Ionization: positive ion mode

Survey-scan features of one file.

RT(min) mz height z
15.42 338.342 3.7e1 -
15.42 163.990 2.4e1 -
15.42 553.560 2.0e1 -
15.42 117.961 2.3e1 -
15.42 650.669 1.4e1 -
15.43 101.506 3.6e1 -
15.43 564.547 3.4e1 -
15.44 524.519 3.1e1 -
15.44 526.535 3.0e1 1
15.44 602.554 1.8e1 -
15.44 101.963 1.3e1 -
15.44 285.901 9.1e0 -
15.44 228.196 9.1e0 -
15.44 670.618 8.1e0 -
15.45 284.914 3.9e1 -
15.45 632.623 2.6e1 -
15.45 546.497 1.9e1 -
15.45 185.986 1.3e1 -
15.45 497.468 9.1e0 -
15.46 536.516 2.8e1 -
15.46 634.640 2.2e1 -
15.46 149.021 1.0e1 -
15.47 165.991 4.0e1 -
15.47 671.611 1.4e1 -
15.47 656.621 1.0e1 -
15.47 580.578 3.3e1 -
15.47 105.956 9.1e0 -
15.48 146.981 3.7e1 -
15.48 568.574 2.1e1 -
15.49 538.532 3.6e1 -
15.49 659.664 1.1e1 -
15.50 482.465 1.2e1 -
15.50 457.338 9.6e0 -
15.51 564.551 3.6e1 -
15.51 156.988 1.9e1 -
15.51 494.473 1.6e1 -
15.51 544.495 9.1e0 -
15.51 111.834 6.1e0 -
15.52 554.566 3.4e1 -
15.52 594.604 3.0e1 -
